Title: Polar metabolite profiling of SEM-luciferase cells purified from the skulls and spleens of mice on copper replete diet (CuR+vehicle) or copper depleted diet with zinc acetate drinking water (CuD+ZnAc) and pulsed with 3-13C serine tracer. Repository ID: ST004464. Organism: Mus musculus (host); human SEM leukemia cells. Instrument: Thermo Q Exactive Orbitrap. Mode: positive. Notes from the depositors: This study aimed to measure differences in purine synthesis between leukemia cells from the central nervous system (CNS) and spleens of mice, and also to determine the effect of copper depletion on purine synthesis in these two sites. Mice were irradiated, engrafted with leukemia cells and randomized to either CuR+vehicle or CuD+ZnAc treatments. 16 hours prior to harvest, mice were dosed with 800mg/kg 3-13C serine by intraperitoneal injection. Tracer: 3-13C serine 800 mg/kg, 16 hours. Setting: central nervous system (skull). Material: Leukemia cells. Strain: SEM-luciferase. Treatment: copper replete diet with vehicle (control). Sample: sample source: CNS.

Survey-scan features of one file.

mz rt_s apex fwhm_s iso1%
337.035 519 1.8e6 14 -
647.112 519 1.7e6 14 -
536.058 519 1.7e6 10 -
514.077 521 2.0e7 10 17
76.039 521 1.1e7 15 3
639.090 521 3.3e6 10 -
498.103 523 1.1e7 11 29
184.079 523 4.7e6 18 -
148.068 523 3.4e6 15 -
184.083 523 3.0e6 15 -
681.165 523 1.5e6 7 26
184.072 525 1.0e9 17 5
106.049 525 7.9e6 18 8
124.999 525 5.1e6 17 -
185.070 525 3.3e6 19 -
387.120 525 3.3e6 15 23
546.066 525 2.8e6 13 23
367.120 526 4.8e7 11 11
118.086 526 8.8e6 16 -
516.118 526 2.3e6 16 30
355.051 526 2.2e6 25 -
530.089 526 2.0e6 11 32
206.053 527 1.2e7 17 7
399.107 527 6.4e6 10 13
262.043 527 6.4e6 49 -
184.081 527 5.4e6 21 -
216.060 529 3.9e7 13 8
184.065 529 4.6e6 13 -
238.040 529 3.5e6 11 -
198.052 529 3.4e6 13 -
242.121 529 1.8e6 13 -
537.007 529 1.8e6 18 -
184.138 529 1.6e6 14 -
431.093 529 1.6e6 8 -
134.044 530 2.5e7 5 -
84.044 530 1.5e7 6 -
126.021 530 1.4e7 8 -
88.039 530 4.0e6 5 -
399.122 532 2.0e7 19 -
144.065 532 5.1e6 13 8
710.083 532 2.1e6 14 26
162.075 533 1.4e7 14 7
130.158 533 4.0e6 15 -
720.091 533 3.8e6 9 29
198.084 533 3.7e6 15 9
74.023 533 1.4e6 10 -
134.044 534 4.2e7 10 4
113.070 534 9.4e6 9 9
88.039 534 6.3e6 8 -
167.153 534 2.9e6 495 -
177.099 534 2.6e6 13 -
837.118 534 1.7e6 10 -
176.102 535 2.0e8 15 7
159.076 535 1.6e8 15 7
688.101 535 2.0e7 14 29
400.126 535 5.1e6 18 22
630.049 535 2.8e6 13 32
114.054 535 2.1e6 18 -
116.034 535 2.0e6 15 -
70.065 535 1.7e6 15 -
200.102 535 1.5e6 14 -
126.021 537 1.2e7 10 -
116.070 537 5.3e6 18 9
115.086 537 2.9e6 15 -
160.073 537 1.4e6 15 -
505.039 538 3.8e8 15 22
527.017 538 1.2e7 17 26
298.085 538 6.4e6 30 23
680.131 538 3.0e6 11 30
345.993 538 2.5e6 15 -
100.112 538 1.8e6 69 -
124.086 538 1.7e6 7 -
113.107 538 1.5e6 101 -
347.001 538 1.5e6 13 -
306.063 539 3.9e6 15 -
419.059 540 1.6e6 16 20
102.127 542 5.1e6 9 -
118.086 545 1.1e7 13 -
140.010 545 3.3e6 13 -
195.002 545 2.1e6 14 -
859.044 545 2.0e6 9 34
354.995 546 1.9e7 13 11
173.020 546 1.7e7 14 4
358.990 546 7.0e6 13 11
98.984 546 5.4e6 14 -
526.992 546 1.6e6 8 16
184.081 548 1.9e6 34 -
336.126 548 1.7e6 14 17
136.061 549 4.6e6 23 -
316.069 549 1.4e6 14 22
349.999 550 1.5e7 16 9
102.127 550 7.4e6 8 -
932.070 550 1.6e6 11 50
118.086 551 1.2e7 10 -
431.047 551 5.0e6 14 16
611.068 551 2.5e6 14 35
112.050 551 2.0e6 16 -
250.086 551 2.0e6 18 15
489.085 553 2.1e7 14 18
308.052 553 2.3e6 14 11
